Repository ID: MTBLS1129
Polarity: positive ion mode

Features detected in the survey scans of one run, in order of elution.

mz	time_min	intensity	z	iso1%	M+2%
302.616	7.03	3.9e3	-	-	-
605.246	7.03	2.9e3	-	-	-
462.260	7.03	2.7e3	-	-	-
495.239	7.03	2.6e3	-	-	-
493.810	7.03	2.6e3	-	-	-
261.140	7.03	2.1e4	-	-	-
806.562	7.03	7.6e3	-	-	-
500.243	7.03	5.1e3	-	-	-
867.535	7.03	3.2e3	-	-	-
963.641	7.03	3.1e3	-	-	-
550.290	7.03	2.8e3	-	-	-
383.277	7.04	3.1e3	-	-	-
514.331	7.04	7.4e3	2	69	-
556.441	7.04	6.2e3	-	-	-
646.276	7.05	1.6e4	1	49	-
541.293	7.05	6.5e3	2	46	-
291.681	7.05	5.2e3	-	-	-
531.308	7.05	4.3e3	2	70	-
177.956	7.05	4.3e3	-	-	-
364.257	7.05	2.7e3	-	-	-
295.186	7.05	2.7e3	-	-	-
546.774	7.05	2.2e4	-	-	-
294.188	7.05	1.2e4	2	45	-
530.377	7.05	1.1e4	-	-	-
614.338	7.05	9.2e3	1	32	-
627.467	7.05	8.2e3	-	-	-
526.173	7.05	8.0e3	-	-	-
332.624	7.05	7.6e3	2	34	-
311.165	7.05	7.5e3	2	36	-
370.365	7.05	6.6e3	-	-	-
283.661	7.05	5.4e3	-	-	-
332.129	7.05	3.8e3	-	-	-
272.659	7.05	3.6e3	-	-	-
491.791	7.05	3.3e3	2	43	-
331.626	7.05	3.2e3	-	-	-
580.293	7.05	2.8e3	-	-	-
314.030	7.05	2.7e3	-	-	-
240.102	7.05	2.6e3	-	-	-
333.132	7.05	2.6e3	-	-	-
323.638	7.06	1.8e4	2	34	-
592.345	7.06	1.1e4	1	39	23
552.329	7.06	1.1e4	2	52	-
535.355	7.06	1.0e4	2	101	-
554.333	7.06	9.6e3	2	65	-
626.299	7.06	9.6e3	-	-	-
303.193	7.06	8.2e3	2	42	-
805.023	7.06	7.8e3	2	113	-
273.674	7.06	7.0e3	-	-	-
630.303	7.06	6.1e3	-	-	-
808.023	7.06	5.1e3	1	66	-
585.828	7.06	4.9e3	2	44	-
632.944	7.06	3.8e3	2	68	-
604.305	7.06	3.5e3	-	-	-
312.159	7.06	3.5e3	-	-	-
332.136	7.06	3.4e3	-	-	-
299.653	7.06	3.3e3	-	-	-
571.305	7.06	3.1e3	2	57	-
593.812	7.06	3.0e3	-	-	-
528.918	7.06	3.0e3	-	-	-
280.095	7.06	2.8e3	-	-	-
526.023	7.06	2.1e4	-	-	-
625.310	7.06	1.8e4	-	-	-
512.414	7.06	7.9e3	-	-	-
315.648	7.06	7.5e3	2	45	-
283.179	7.06	5.7e3	-	-	-
375.214	7.06	4.8e3	3	56	-
388.203	7.06	3.6e3	2	48	-
333.622	7.06	3.0e3	-	-	-
812.609	7.07	3.0e3	-	-	-
661.448	7.07	2.9e3	-	-	-
693.291	7.07	2.9e3	-	-	-
735.416	7.07	1.7e4	1	37	11
442.390	7.07	3.0e3	-	-	-
600.403	7.07	2.9e3	-	-	-
82.014	7.08	2.8e3	-	-	-
355.282	7.08	5.1e3	1	37	-
468.388	7.09	6.6e3	1	26	-
473.344	7.09	4.9e3	-	-	-
424.363	7.10	3.4e3	-	-	-
429.318	7.10	7.2e3	1	26	-
407.336	7.10	3.8e3	-	-	-
239.966	7.10	3.4e3	-	-	-
385.293	7.11	6.9e3	-	-	-
475.281	7.11	5.0e3	-	-	-
255.945	7.11	4.1e3	-	-	-
363.312	7.11	4.0e3	-	-	-
341.265	7.12	9.7e3	-	-	-
297.239	7.12	7.1e3	1	18	-
229.139	7.12	4.8e3	-	-	-
372.275	7.12	4.3e3	-	-	-
441.297	7.12	3.6e3	-	-	-
359.241	7.13	3.0e3	-	-	-
143.996	7.13	6.3e3	-	-	-
400.273	7.13	4.3e3	-	-	-
530.322	7.13	3.9e3	-	-	-
82.018	7.13	2.8e3	-	-	-
266.935	7.13	2.7e3	-	-	-
724.530	7.14	5.7e3	-	-	-
445.331	7.14	3.2e3	-	-	-
572.367	7.15	7.8e3	-	-	-
